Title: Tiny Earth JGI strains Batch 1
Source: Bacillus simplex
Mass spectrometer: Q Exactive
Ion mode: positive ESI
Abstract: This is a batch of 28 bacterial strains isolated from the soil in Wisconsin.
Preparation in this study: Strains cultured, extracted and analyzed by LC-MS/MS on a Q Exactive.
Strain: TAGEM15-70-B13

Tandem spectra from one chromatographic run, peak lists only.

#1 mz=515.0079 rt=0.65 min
104.9929 [1000]
186.9960 [799]
268.9991 [552]

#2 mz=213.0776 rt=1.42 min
213.0776 [1000]
98.9760 [270]
177.0076 [127]
102.9688 [125]
116.9865 [107]
170.9974 [77]
120.9792 [55]
134.9968 [42]
195.0181 [36]
196.0806 [34]
194.9803 [34]
88.0764 [33]
70.0660 [32]
199.0092 [31]
181.0002 [30]
158.9969 [29]
152.9697 [17]
195.0006 [17]
168.0556 [15]
186.0668 [15]
198.9898 [14]
185.0714 [14]
196.1166 [13]
134.9591 [12]
172.9931 [12]
138.9899 [12]
152.9866 [10]
176.9695 [10]

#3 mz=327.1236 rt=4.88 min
70.0660 [1000]
230.1590 [639]
98.9760 [611]
313.1078 [471]
285.0589 [330]
229.1553 [275]
116.9864 [245]
71.0693 [222]
303.0692 [221]
86.0971 [90]
255.0662 [85]
126.0556 [39]
237.0549 [35]
134.9967 [34]
98.0609 [33]
271.0985 [32]
110.0719 [31]

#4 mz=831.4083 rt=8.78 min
70.0660 [1000]
226.1554 [862]
129.1027 [825]
831.4096 [428]
345.2148 [391]
217.1345 [355]
327.2032 [80]
340.1344 [51]
213.2325 [49]
611.2706 [48]
123.1505 [45]
380.7147 [44]
84.0813 [44]
371.8566 [43]
217.0797 [42]
497.9528 [40]
314.1929 [40]
821.5941 [39]
251.2464 [38]
92.9755 [35]
143.8375 [35]
111.8531 [35]
59.0792 [33]
94.0375 [32]
68.9766 [32]
72.0915 [32]
68.9889 [32]

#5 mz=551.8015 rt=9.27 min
439.1964 [1000]
342.1432 [328]
70.0660 [176]
296.1378 [150]
86.0972 [63]
324.1330 [54]
438.2121 [52]
200.1398 [45]
195.0749 [41]

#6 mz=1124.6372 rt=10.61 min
926.5002 [1000]
781.4615 [472]
1124.6406 [251]
583.3249 [238]
120.0813 [223]
245.1295 [217]
217.1345 [208]
455.2670 [189]
342.1817 [184]
195.1133 [65]
472.2914 [54]
427.2724 [47]
344.1826 [46]
236.7844 [41]
167.1183 [41]
126.0555 [39]
454.2310 [38]
601.4319 [36]
812.7877 [36]
949.5905 [36]
422.8007 [34]
437.6993 [34]
127.0682 [33]
98.0608 [33]
191.1464 [32]
171.1495 [31]

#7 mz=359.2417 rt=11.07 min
359.2413 [1000]
70.0660 [595]
116.0713 [211]
341.1250 [111]
251.1294 [91]
86.0974 [62]
334.4035 [58]
298.9412 [52]
74.1079 [50]

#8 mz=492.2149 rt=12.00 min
70.0661 [1000]
321.1608 [622]
349.1556 [547]
224.1077 [297]
86.0972 [70]
464.2208 [65]
120.0814 [48]
367.1656 [44]
252.1032 [44]
183.1499 [39]
72.0817 [35]
136.0762 [34]

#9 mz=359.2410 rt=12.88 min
359.2412 [1000]
158.0604 [333]
341.0229 [247]
240.0120 [80]
202.0514 [59]
219.0769 [54]
227.1572 [53]
152.1752 [53]
241.9933 [50]
89.9709 [50]
91.9505 [48]
273.8970 [46]

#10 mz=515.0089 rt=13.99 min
268.9991 [1000]
119.0863 [507]
186.9961 [455]
104.9929 [164]
379.7694 [94]
303.9935 [86]
417.8449 [85]
302.7567 [83]
344.0167 [76]
347.2772 [73]
133.8983 [71]
50.9378 [71]
123.1190 [70]
76.0003 [69]
54.9567 [53]

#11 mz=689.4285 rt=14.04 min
188.0711 [1000]
205.0977 [708]
159.0921 [441]
345.2180 [205]
299.2119 [114]
146.0602 [39]
123.1173 [37]
130.0656 [31]

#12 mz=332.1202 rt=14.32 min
91.0550 [1000]
98.9759 [683]
240.2689 [523]
300.1659 [445]
58.0661 [368]
116.9862 [206]
244.1104 [195]
134.9968 [186]
223.0636 [74]
99.9792 [60]
116.9823 [53]
210.1149 [50]
100.1178 [48]
62.9802 [43]
63.0653 [42]
60.9329 [42]

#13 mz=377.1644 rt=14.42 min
335.1537 [1000]
353.1642 [151]
317.1424 [113]
377.1624 [35]

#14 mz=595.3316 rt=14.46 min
335.1540 [1000]
353.1651 [291]
595.3325 [100]
317.1419 [93]
463.1256 [80]
372.0030 [76]
249.7811 [75]
576.5292 [75]
388.4698 [74]
533.1261 [71]
208.7635 [70]
102.8658 [68]
249.1203 [68]
373.2642 [67]
95.0890 [65]
54.9808 [55]

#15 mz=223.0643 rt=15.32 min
223.0642 [1000]
98.9760 [207]
116.9863 [88]
209.0125 [86]
134.9970 [69]
177.0074 [68]
205.1952 [45]
73.0478 [44]
207.0315 [43]
177.0552 [43]
95.0864 [40]
130.0286 [40]
76.9853 [38]
138.8421 [38]
130.1021 [36]
51.9164 [28]

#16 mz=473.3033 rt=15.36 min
268.2642 [1000]
206.0464 [782]
473.3033 [438]
335.3042 [193]
70.0660 [41]

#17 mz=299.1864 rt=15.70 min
235.1185 [1000]
185.0301 [815]
169.0351 [708]
167.0195 [421]
153.0401 [419]
151.0245 [268]
251.1134 [193]
299.1857 [94]
135.0294 [75]
217.1078 [69]
233.1028 [64]
171.0144 [51]
153.0037 [35]

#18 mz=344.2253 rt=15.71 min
181.0156 [1000]
182.0158 [331]
248.1021 [227]
81.0707 [222]
296.1836 [189]
195.0323 [176]
236.8465 [163]
273.7509 [154]
100.0564 [152]
244.8241 [152]
66.9926 [147]
120.9522 [145]
146.9044 [142]
198.0092 [141]
108.0692 [141]
63.0857 [127]

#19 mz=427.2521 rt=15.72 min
427.2524 [1000]
229.0019 [810]
214.9865 [471]
265.0750 [248]
213.0070 [244]
197.0125 [237]
281.0699 [108]
303.1058 [98]
297.0645 [74]
235.0444 [60]
107.0057 [59]
76.0612 [59]
279.0912 [58]
275.8508 [52]
206.2562 [50]
152.8389 [50]
69.0610 [43]

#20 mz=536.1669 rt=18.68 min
299.0624 [1000]
167.0559 [239]
344.9769 [156]
149.0453 [152]
73.0476 [134]
281.0513 [129]
91.0581 [124]
415.0385 [117]
239.0953 [83]
359.0289 [76]
223.0638 [50]
503.1079 [48]
225.0433 [45]
283.0305 [40]

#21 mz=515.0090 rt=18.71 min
104.9930 [1000]
186.9956 [672]
268.9990 [632]
245.1752 [80]
134.8658 [67]
100.0375 [66]
439.3506 [65]
500.9954 [64]
121.8691 [62]
197.8692 [61]
114.8704 [58]
69.8961 [50]

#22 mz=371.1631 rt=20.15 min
371.1641 [1000]
257.1289 [262]
201.1393 [251]
132.0813 [82]
229.1340 [58]
99.0800 [41]
184.9528 [41]
96.0761 [39]

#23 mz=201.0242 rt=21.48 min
144.9979 [1000]
187.0086 [941]
168.9980 [181]
130.9824 [79]

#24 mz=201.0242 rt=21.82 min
144.9978 [1000]
187.0085 [935]
168.9978 [159]
130.9822 [87]

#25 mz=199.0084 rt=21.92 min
184.9929 [1000]
158.9771 [603]
142.9822 [250]
143.0027 [237]
185.0133 [219]
102.9689 [217]
130.9822 [184]
120.9794 [138]
172.9929 [115]
74.0972 [105]
199.0087 [96]
98.9759 [94]
140.9664 [84]
116.9666 [68]
138.9899 [65]
69.0707 [62]
70.0660 [62]
156.9979 [59]
116.9863 [53]
181.0976 [52]
181.0002 [43]
154.9823 [42]
174.9899 [39]
72.0817 [38]
167.0027 [38]
175.0087 [38]
86.0974 [37]
100.0764 [35]

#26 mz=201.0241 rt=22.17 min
187.0086 [1000]
144.9979 [982]
168.9980 [203]
130.9823 [92]

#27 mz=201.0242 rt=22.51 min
144.9979 [1000]
187.0086 [895]
168.9980 [188]
130.9822 [84]

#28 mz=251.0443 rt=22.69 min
98.9761 [1000]
110.0719 [759]
116.9865 [500]
177.0077 [478]
166.0616 [228]
178.1350 [203]
70.0661 [187]
223.1559 [164]
195.0181 [144]
86.0974 [121]
134.9966 [117]
84.0817 [114]
201.1391 [109]
222.8315 [105]
251.0473 [105]
196.0757 [96]
91.0502 [93]
231.0585 [93]
162.9372 [91]
57.9777 [76]
54.9621 [76]

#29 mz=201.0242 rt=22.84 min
144.9979 [1000]
187.0086 [988]
168.9981 [201]
130.9823 [93]
